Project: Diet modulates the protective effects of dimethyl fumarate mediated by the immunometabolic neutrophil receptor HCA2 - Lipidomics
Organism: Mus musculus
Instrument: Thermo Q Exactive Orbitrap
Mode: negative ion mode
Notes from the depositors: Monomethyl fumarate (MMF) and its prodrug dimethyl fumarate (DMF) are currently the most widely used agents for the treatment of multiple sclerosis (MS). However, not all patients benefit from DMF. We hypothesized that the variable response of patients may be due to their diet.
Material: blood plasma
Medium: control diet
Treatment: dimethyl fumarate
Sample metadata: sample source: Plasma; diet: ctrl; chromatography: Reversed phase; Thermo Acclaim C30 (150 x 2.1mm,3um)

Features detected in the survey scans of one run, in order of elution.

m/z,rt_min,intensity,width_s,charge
610.734,1.25,2.3e5,8,-
562.669,1.25,2.0e5,9,-
542.829,1.25,1.6e5,8,-
442.676,1.28,7.1e5,9,-
574.567,1.28,7.0e5,9,-
576.565,1.28,7.0e5,9,-
814.391,1.28,6.7e5,9,-
518.606,1.28,6.5e5,9,-
794.422,1.28,6.5e5,9,-
560.590,1.28,6.5e5,9,-
578.561,1.28,6.2e5,9,-
502.632,1.28,6.2e5,9,-
516.608,1.28,5.8e5,9,-
520.603,1.28,5.6e5,9,-
458.650,1.28,5.6e5,9,-
562.588,1.28,5.5e5,9,-
558.593,1.28,5.5e5,9,-
446.671,1.28,5.4e5,9,-
444.673,1.28,5.1e5,9,-
500.635,1.28,4.8e5,9,-
546.695,1.28,4.4e5,9,-
580.559,1.28,4.4e5,9,-
395.096,1.28,4.3e5,14,-
268.800,1.28,4.2e5,9,-
534.580,1.28,3.8e5,9,-
468.679,1.28,3.3e5,9,-
364.023,1.28,3.2e5,11,-
668.738,1.28,2.8e5,8,-
1447.700,1.28,2.8e5,10,-
337.038,1.28,2.0e5,14,-
363.018,1.28,1.7e5,11,-
333.007,1.32,5.3e5,16,-
349.001,1.32,4.6e5,14,-
1346.719,1.32,1.6e5,13,-
253.050,1.37,1.9e5,14,-
269.045,1.37,1.8e5,11,-
351.021,1.41,4.2e5,8,-
281.139,1.41,3.9e5,11,-
366.985,1.41,3.6e5,11,-
412.116,1.41,3.5e5,8,-
373.002,1.41,3.2e5,8,-
361.202,1.41,3.0e5,11,-
450.119,1.41,2.6e5,8,-
393.254,1.41,2.6e5,11,-
512.268,1.41,2.5e5,15,-
353.033,1.41,2.2e5,13,-
269.075,1.41,1.6e5,13,-
316.044,1.41,1.5e5,39,-
430.961,1.41,1.3e5,15,-
273.170,1.45,3.7e5,11,-
352.997,1.45,2.2e5,11,-
496.274,1.45,1.6e5,13,-
375.184,1.45,1.6e5,13,-
354.993,1.45,1.2e5,13,-
368.984,1.45,7.5e4,15,-
449.275,1.50,5.5e5,12,1
347.003,1.50,4.8e5,23,-
283.155,1.50,3.7e5,19,-
359.189,1.50,2.2e5,12,-
363.218,1.50,1.8e5,7,-
321.137,1.50,7.4e4,11,-
315.127,1.55,3.4e5,8,-
649.120,1.55,1.7e5,20,1
403.270,1.55,1.6e5,11,-
747.008,1.55,1.4e5,17,-
671.103,1.55,1.2e5,26,-
327.217,1.55,1.0e5,14,-
768.997,1.55,9.2e4,8,-
485.291,1.55,9.0e4,13,-
715.067,1.55,8.4e4,15,-
407.280,1.57,5.1e5,11,1
556.325,1.57,2.7e5,11,-
331.191,1.57,1.8e5,11,-
687.071,1.57,1.7e5,25,-
665.087,1.57,1.6e5,25,-
725.025,1.57,1.4e5,17,-
731.036,1.57,1.2e5,20,-
496.305,1.57,1.1e5,11,-
401.254,1.57,1.0e5,11,-
257.176,1.57,8.8e4,15,-
627.138,1.57,8.0e4,24,-
427.170,1.57,7.7e4,11,-
1054.059,1.57,6.2e4,17,1
1033.082,1.57,6.2e4,12,-
979.163,1.57,5.9e4,12,-
309.207,1.57,5.6e4,16,-
329.020,1.57,4.6e4,8,-
1098.023,1.57,4.5e4,14,-
285.207,1.57,3.9e4,17,-
300.005,1.61,4.2e5,42,-
497.167,1.61,3.6e5,13,1
365.023,1.61,3.6e5,10,-
309.040,1.61,2.3e5,10,-
367.020,1.61,1.8e5,10,-
419.079,1.61,1.3e5,10,-
658.068,1.61,1.0e5,37,-
405.265,1.61,8.1e4,10,-
270.171,1.61,7.5e4,9,-
580.326,1.61,6.5e4,10,-
255.160,1.61,5.6e4,13,-
487.306,1.61,5.3e4,12,-
298.009,1.61,4.8e4,31,-
709.054,1.64,1.5e5,24,-
643.105,1.64,1.0e5,25,-
473.327,1.64,9.5e4,9,-
1017.117,1.64,7.5e4,9,-
307.203,1.64,7.3e4,11,-
681.387,1.64,6.1e4,10,-
994.126,1.64,5.0e4,16,-
501.322,1.68,4.9e5,13,1
395.243,1.68,3.9e5,13,1
431.220,1.68,2.0e5,10,-
681.058,1.68,1.4e5,14,-
309.171,1.68,1.1e5,13,-
703.040,1.68,1.1e5,26,-
693.085,1.68,1.0e5,19,-
360.026,1.68,1.0e5,8,-
438.213,1.68,9.3e4,10,-
637.111,1.68,9.0e4,8,-
718.003,1.68,7.1e4,26,-
1048.045,1.68,5.2e4,23,-
727.025,1.68,4.1e4,14,-
341.999,1.72,4.0e5,43,1
293.176,1.72,2.2e5,17,1
761.355,1.72,2.1e5,10,1
491.338,1.72,1.1e5,10,-
487.343,1.72,1.1e5,10,-
499.307,1.72,9.4e4,12,-
680.050,1.72,9.0e4,45,-
281.176,1.72,5.2e4,24,-
604.326,1.72,5.2e4,15,-
433.218,1.72,5.1e4,10,-
544.305,1.72,4.7e4,9,-
724.016,1.72,4.7e4,37,-
393.228,1.72,4.3e4,12,-
434.973,1.72,4.1e4,26,-
311.223,1.75,2.3e5,16,1
420.218,1.75,1.5e5,13,1
263.165,1.75,1.4e5,14,-
349.238,1.75,1.1e5,12,-
267.114,1.75,9.3e4,10,-
696.020,1.75,7.1e4,32,-
457.213,1.75,7.0e4,10,-
348.233,1.75,5.4e4,9,-
459.210,1.75,5.4e4,10,-
387.275,1.75,5.3e4,16,-
539.305,1.75,4.1e4,5,-
449.328,1.75,3.7e4,21,-
731.111,1.78,4.0e4,11,-
693.136,1.81,9.2e4,10,1
720.156,1.81,4.6e4,7,-
655.444,1.81,4.5e4,22,1
329.039,1.81,4.4e4,9,-
775.487,1.81,3.7e4,13,-
691.140,1.81,3.6e4,9,-
471.311,1.83,9.1e4,18,-
584.357,1.83,4.4e4,9,-
729.114,1.83,4.4e4,11,-
478.199,1.83,3.9e4,9,-
485.327,1.85,1.7e5,12,1
323.186,1.85,4.3e4,13,-
313.238,1.88,3.4e5,23,1
391.286,1.88,3.8e4,10,-
702.032,1.90,6.1e4,40,-
343.063,1.90,4.7e4,11,-
277.181,1.93,1.6e5,10,1
283.191,1.93,7.6e4,14,-
710.980,1.93,7.5e4,43,-
403.066,1.93,6.4e4,11,-
413.190,1.93,4.2e4,10,-
1084.990,1.93,3.6e4,14,-
687.319,1.95,4.8e4,13,1
425.268,1.95,4.5e4,11,-
350.126,1.95,4.1e4,9,-
295.191,1.95,4.0e4,13,-
435.296,1.95,3.6e4,11,-
377.106,1.99,4.7e4,7,-
785.139,1.99,4.2e4,11,-
297.153,2.01,3.8e5,13,1
457.333,2.01,1.5e5,13,1
309.207,2.04,4.7e4,21,-
547.958,2.07,4.1e4,26,-
485.069,2.09,1.5e5,15,1
536.300,2.09,9.1e4,15,-
525.320,2.09,4.9e4,18,-
469.296,2.09,3.6e4,11,-
285.207,2.11,5.3e4,12,-
610.315,2.16,1.8e5,12,1
550.294,2.16,9.9e4,12,-
654.303,2.16,6.6e4,10,-
389.270,2.16,4.7e4,8,-
301.217,2.16,4.7e4,10,-
325.184,2.20,7.1e5,16,1
526.294,2.20,6.9e5,12,1
309.174,2.20,3.4e5,12,1
483.312,2.20,1.9e5,12,1
315.254,2.20,1.8e5,12,1
491.338,2.20,5.3e4,7,-
643.290,2.24,1.3e5,10,-
498.263,2.24,6.0e4,10,-
